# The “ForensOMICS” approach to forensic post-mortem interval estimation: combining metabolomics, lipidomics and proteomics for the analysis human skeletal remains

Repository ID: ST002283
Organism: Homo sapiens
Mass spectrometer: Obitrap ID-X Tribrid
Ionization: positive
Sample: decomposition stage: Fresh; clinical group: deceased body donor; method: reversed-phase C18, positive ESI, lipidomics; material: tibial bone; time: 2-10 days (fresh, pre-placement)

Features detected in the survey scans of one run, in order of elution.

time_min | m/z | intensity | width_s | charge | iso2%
9.68 | 836.696 | 2.1e6 | 11 | - | -
9.68 | 1018.866 | 1.2e6 | 13 | - | -
9.68 | 845.708 | 1.1e6 | 14 | - | -
9.68 | 995.788 | 6.5e5 | 6 | - | -
9.68 | 1050.853 | 5.4e5 | 16 | - | -
9.69 | 838.712 | 2.6e6 | 10 | 1 | -
9.69 | 563.403 | 2.1e6 | 22 | - | -
9.69 | 954.826 | 1.8e6 | 12 | - | -
9.69 | 483.879 | 8.4e5 | 29 | - | -
9.69 | 646.971 | 7.6e5 | 6 | - | -
9.69 | 598.086 | 7.6e5 | 3 | - | -
9.69 | 439.383 | 6.8e5 | 17 | - | -
9.69 | 967.665 | 6.6e5 | 12 | - | -
9.69 | 888.613 | 6.1e5 | 3 | - | -
9.70 | 801.660 | 6.4e5 | 4 | - | -
9.71 | 872.737 | 1.6e6 | 12 | - | -
9.71 | 931.636 | 5.5e5 | 13 | 2 | -
9.71 | 864.729 | 2.4e6 | 13 | 1 | -
9.71 | 844.703 | 2.0e6 | 13 | - | -
9.71 | 1001.819 | 1.0e6 | 40 | - | -
9.71 | 708.512 | 6.6e5 | 10 | - | -
9.71 | 664.460 | 6.5e5 | 4 | - | -
9.71 | 994.751 | 5.3e5 | 11 | - | -
9.72 | 915.780 | 1.3e6 | 16 | - | -
9.72 | 991.796 | 1.0e6 | 15 | - | -
9.72 | 865.688 | 9.1e5 | 16 | - | -
9.72 | 627.437 | 7.2e5 | 4 | - | -
9.73 | 873.750 | 1.5e6 | 16 | - | -
9.73 | 1003.836 | 1.0e6 | 15 | 1 | -
9.74 | 892.759 | 2.5e6 | 16 | - | -
9.74 | 568.401 | 1.0e6 | 28 | - | -
9.74 | 900.772 | 9.1e5 | 27 | - | -
9.74 | 567.363 | 5.6e5 | 6 | - | -
9.75 | 533.718 | 2.0e6 | 13 | - | -
9.75 | 891.749 | 2.0e6 | 12 | - | -
9.75 | 519.377 | 1.1e6 | 9 | - | -
9.75 | 578.414 | 9.8e5 | 9 | - | -
9.76 | 884.735 | 2.4e6 | 17 | - | -
9.76 | 596.510 | 6.0e5 | 6 | - | -
9.77 | 804.672 | 1.7e6 | 5 | 1 | -
9.77 | 553.725 | 1.1e6 | 13 | - | -
9.77 | 523.002 | 9.5e5 | 31 | - | -
9.77 | 724.624 | 8.1e5 | 5 | 1 | -
9.77 | 801.063 | 7.4e5 | 4 | - | -
9.77 | 536.404 | 7.3e5 | 3 | - | -
9.77 | 837.658 | 6.9e5 | 8 | - | -
9.77 | 363.311 | 5.7e5 | 7 | - | -
9.78 | 815.636 | 1.4e6 | 4 | - | -
9.78 | 537.677 | 7.5e5 | 13 | - | -
9.78 | 569.070 | 7.0e5 | 10 | - | -
9.78 | 901.713 | 6.1e5 | 4 | - | -
9.78 | 842.025 | 5.4e5 | 4 | - | -
9.79 | 891.703 | 8.4e5 | 14 | - | -
9.79 | 943.722 | 8.1e5 | 9 | - | -
9.79 | 816.679 | 8.1e5 | 7 | - | -
9.79 | 645.543 | 8.0e5 | 2 | - | -
9.79 | 969.737 | 7.6e5 | 8 | - | -
9.79 | 584.437 | 6.3e5 | 24 | - | -
9.79 | 925.710 | 6.1e5 | 7 | - | -
9.79 | 672.490 | 5.7e5 | 7 | - | -
9.79 | 469.394 | 5.5e5 | 6 | - | -
9.80 | 885.736 | 1.2e6 | 14 | - | -
9.80 | 666.604 | 7.7e5 | 4 | - | -
9.80 | 605.551 | 7.5e5 | 5 | - | -
9.80 | 667.607 | 5.4e5 | 3 | - | -
9.81 | 980.846 | 1.3e6 | 12 | - | -
9.82 | 899.770 | 1.7e6 | 16 | - | -
9.82 | 509.699 | 7.1e5 | 25 | - | -
9.82 | 601.471 | 6.2e5 | 13 | - | -
9.82 | 645.497 | 5.7e5 | 4 | - | -
9.83 | 918.775 | 1.9e6 | 13 | 1 | -
9.83 | 578.079 | 1.9e6 | 12 | - | -
9.83 | 841.691 | 1.8e6 | 18 | 1 | -
9.83 | 548.728 | 1.7e6 | 28 | - | -
9.83 | 637.115 | 9.8e5 | 4 | - | -
9.83 | 651.456 | 9.4e5 | 7 | - | -
9.83 | 643.908 | 8.8e5 | 9 | - | -
9.83 | 627.103 | 8.0e5 | 6 | - | -
9.83 | 968.753 | 6.3e5 | 5 | - | -
9.84 | 698.608 | 2.6e6 | 5 | 1 | -
9.84 | 726.640 | 2.0e6 | 5 | 1 | -
9.84 | 592.420 | 2.0e6 | 26 | - | -
9.84 | 916.761 | 1.7e6 | 9 | 1 | -
9.84 | 813.700 | 1.7e6 | 5 | - | -
9.84 | 666.132 | 1.1e6 | 7 | - | -
9.84 | 818.720 | 8.5e5 | 5 | - | -
9.84 | 981.851 | 7.2e5 | 5 | - | -
9.84 | 942.739 | 6.7e5 | 6 | - | -
9.84 | 779.049 | 5.5e5 | 13 | - | -
9.85 | 815.675 | 1.2e6 | 6 | - | -
9.85 | 863.673 | 7.3e5 | 11 | - | -
9.85 | 369.353 | 7.1e5 | 8 | - | -
9.85 | 536.404 | 6.2e5 | 22 | - | -
9.86 | 848.734 | 1.2e6 | 18 | 1 | -
9.86 | 1012.865 | 9.5e5 | 11 | - | -
9.86 | 581.703 | 8.7e5 | 6 | 3 | -
9.86 | 985.838 | 7.6e5 | 6 | - | -
9.86 | 944.794 | 6.9e5 | 7 | - | -
9.86 | 827.675 | 5.8e5 | 9 | - | -
9.87 | 913.765 | 2.2e6 | 17 | - | -
9.87 | 857.684 | 2.1e6 | 15 | - | -
9.87 | 817.715 | 1.7e6 | 5 | - | -
9.87 | 1037.878 | 1.5e6 | 11 | - | -
9.87 | 776.573 | 8.0e5 | 36 | - | -
9.87 | 612.505 | 6.0e5 | 14 | - | -
9.87 | 564.359 | 5.9e5 | 23 | - | -
9.87 | 951.726 | 5.3e5 | 7 | - | -
9.88 | 632.633 | 2.2e6 | 6 | 1 | -
9.88 | 910.750 | 1.2e6 | 10 | - | -
9.88 | 552.353 | 8.4e5 | 19 | 3 | -
9.89 | 670.611 | 2.5e6 | 5 | 1 | -
9.90 | 954.775 | 2.6e6 | 20 | - | -
9.91 | 906.259 | 1.3e6 | 5 | 1 | 64
9.93 | 644.596 | 1.5e6 | 5 | 1 | -
9.93 | 493.651 | 6.2e5 | 12 | - | -
9.93 | 829.716 | 1.8e6 | 6 | 1 | -
9.93 | 709.446 | 1.4e6 | 3 | - | -
9.93 | 821.706 | 1.1e6 | 7 | - | -
9.93 | 583.410 | 9.5e5 | 8 | - | -
9.93 | 1038.880 | 7.6e5 | 10 | - | -
9.93 | 534.388 | 7.3e5 | 9 | - | -
9.93 | 666.467 | 6.6e5 | 5 | - | -
9.93 | 643.909 | 5.6e5 | 3 | - | -
9.94 | 987.783 | 2.3e6 | 13 | - | -
9.94 | 1036.874 | 2.1e6 | 12 | - | -
9.94 | 810.718 | 1.4e6 | 15 | 1 | -
9.94 | 682.598 | 1.1e6 | 7 | - | -
9.94 | 952.760 | 8.5e5 | 10 | - | -
9.94 | 858.682 | 8.1e5 | 6 | - | -
9.94 | 598.086 | 6.7e5 | 18 | - | -
9.95 | 1013.799 | 2.0e6 | 15 | 1 | 38
9.97 | 768.671 | 1.2e6 | 7 | - | -
9.97 | 903.129 | 7.1e5 | 7 | - | -
9.97 | 680.806 | 6.1e5 | 6 | - | -
9.97 | 925.691 | 6.1e5 | 13 | - | -
9.97 | 875.754 | 5.8e5 | 16 | - | -
9.97 | 823.076 | 5.6e5 | 6 | - | -
9.97 | 596.378 | 5.3e5 | 7 | - | -
9.98 | 868.708 | 1.0e6 | 21 | - | -
9.98 | 601.471 | 6.6e5 | 16 | - | -
9.98 | 863.537 | 5.7e5 | 15 | 2 | -
9.99 | 802.700 | 9.0e5 | 12 | - | -
10.00 | 524.375 | 1.3e6 | 6 | - | -
10.00 | 796.697 | 9.0e5 | 11 | - | -
10.01 | 708.614 | 1.7e6 | 6 | 1 | -
10.01 | 798.000 | 7.5e5 | 6 | - | -
10.01 | 1012.193 | 7.3e5 | 4 | - | -
10.01 | 645.498 | 6.0e5 | 15 | - | -
10.02 | 523.002 | 8.1e5 | 4 | - | -
10.02 | 782.687 | 5.6e5 | 6 | - | -
10.05 | 995.866 | 2.6e6 | 16 | - | -
10.05 | 940.816 | 2.2e6 | 10 | 1 | -
10.05 | 801.697 | 1.4e6 | 12 | - | -
10.05 | 709.948 | 1.2e6 | 8 | - | -
10.05 | 910.125 | 1.1e6 | 16 | - | -
10.05 | 840.727 | 7.6e5 | 7 | - | -
10.05 | 665.797 | 7.5e5 | 15 | - | -
10.05 | 864.038 | 6.7e5 | 5 | - | -
10.05 | 842.026 | 6.7e5 | 10 | - | -
10.05 | 981.793 | 6.6e5 | 12 | - | -
10.05 | 977.702 | 5.9e5 | 7 | - | -
10.05 | 552.484 | 5.8e5 | 7 | - | -
10.06 | 924.641 | 1.0e6 | 15 | - | -
10.06 | 990.179 | 8.6e5 | 17 | - | -
10.06 | 776.573 | 6.8e5 | 21 | - | -
10.06 | 951.706 | 6.2e5 | 7 | - | -
10.06 | 672.491 | 6.2e5 | 9 | - | -
10.06 | 439.383 | 5.4e5 | 17 | - | -
10.08 | 380.338 | 6.3e5 | 9 | - | -
10.08 | 685.566 | 5.5e5 | 18 | - | -
10.09 | 1125.827 | 2.2e6 | 18 | - | -
10.09 | 997.804 | 2.0e6 | 16 | - | -
10.09 | 822.717 | 1.6e6 | 10 | 1 | -
10.09 | 734.630 | 1.5e6 | 7 | 1 | -
10.09 | 866.600 | 1.0e6 | 6 | - | -
10.09 | 881.117 | 9.4e5 | 7 | - | -
10.09 | 910.627 | 7.6e5 | 8 | - | -
10.09 | 646.971 | 7.5e5 | 21 | - | -
10.09 | 888.612 | 7.5e5 | 20 | - | -
10.09 | 757.036 | 7.4e5 | 29 | - | -
10.09 | 628.464 | 7.1e5 | 33 | - | -
10.09 | 650.644 | 5.9e5 | 3 | - | -
10.09 | 954.151 | 5.7e5 | 3 | - | -
10.10 | 858.602 | 2.7e6 | 3 | - | -
10.10 | 998.807 | 2.0e6 | 17 | 1 | -
10.10 | 1053.770 | 1.7e6 | 8 | 1 | -
10.10 | 753.472 | 1.4e6 | 5 | - | -
10.10 | 918.805 | 1.1e6 | 7 | - | -
10.10 | 996.868 | 9.6e5 | 8 | - | -
10.10 | 980.795 | 9.0e5 | 22 | - | -
10.10 | 834.615 | 8.8e5 | 10 | - | -
10.10 | 596.510 | 7.0e5 | 10 | - | -
10.10 | 801.063 | 6.9e5 | 47 | - | -
10.10 | 932.137 | 6.8e5 | 20 | - | -
10.10 | 950.726 | 6.6e5 | 13 | - | -
10.11 | 866.744 | 2.6e6 | 11 | 1 | -
10.11 | 895.778 | 9.1e5 | 7 | - | -
10.11 | 627.103 | 6.2e5 | 10 | - | -
10.13 | 701.562 | 5.7e5 | 4 | - | -
10.13 | 554.394 | 5.5e5 | 8 | - | -
